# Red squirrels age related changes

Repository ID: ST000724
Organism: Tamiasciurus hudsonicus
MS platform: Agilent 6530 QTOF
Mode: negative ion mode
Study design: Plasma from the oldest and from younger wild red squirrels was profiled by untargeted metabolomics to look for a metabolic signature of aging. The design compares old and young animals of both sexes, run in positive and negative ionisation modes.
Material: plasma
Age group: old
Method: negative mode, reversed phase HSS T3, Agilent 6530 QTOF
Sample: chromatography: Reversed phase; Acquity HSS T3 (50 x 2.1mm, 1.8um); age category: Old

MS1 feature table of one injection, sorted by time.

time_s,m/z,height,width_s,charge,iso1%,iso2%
1241,315.248,1.3e3,5,-,-,-
1241,427.261,1.8e3,5,1,32,41
1241,483.330,1.6e3,3,-,-,-
1242,437.290,3.2e3,5,1,33,-
1242,315.198,1.4e3,6,-,-,-
1243,293.210,4.8e3,5,1,26,-
1243,201.889,1.6e3,30,-,-,-
1243,233.862,1.5e3,30,-,-,-
1243,265.852,1.3e3,19,-,-,-
1244,255.821,1.6e3,15,-,-,-
1244,219.847,1.4e3,16,-,-,-
1245,271.835,1.4e3,29,-,-,-
1245,207.837,3.2e3,28,-,-,-
1246,134.893,3.3e3,11,-,-,-
1246,119.908,2.2e3,136,-,-,-
1246,309.206,2.2e3,8,-,-,-
1246,269.839,1.7e3,29,-,-,-
1248,441.212,3.0e3,4,1,25,-
1248,481.317,1.9e3,4,-,-,-
1248,472.249,1.3e3,8,-,-,-
1248,287.613,1.3e3,7,2,41,-
1248,483.289,1.4e3,7,-,-,-
1249,257.211,1.8e3,4,-,-,-
1250,444.332,3.2e3,5,-,-,-
1250,471.245,2.9e3,26,-,-,-
1250,609.363,1.4e3,12,1,40,-
1250,246.074,1.4e3,22,-,-,-
1251,253.180,5.0e3,5,1,16,-
1251,269.212,1.8e3,11,1,24,-
1252,383.239,1.6e3,4,-,-,-
1253,389.218,5.5e3,7,1,26,-
1253,365.233,2.9e3,4,-,-,-
1253,429.211,2.5e3,5,1,28,-
1253,351.230,1.4e3,3,-,-,-
1253,134.864,1.4e3,7,-,-,-
1254,235.134,1.4e3,5,-,-,-
1255,101.935,1.9e3,78,-,-,-
1258,481.273,4.5e3,4,1,23,38
1258,283.191,1.5e3,6,-,-,-
1258,513.283,3.2e3,4,1,29,-
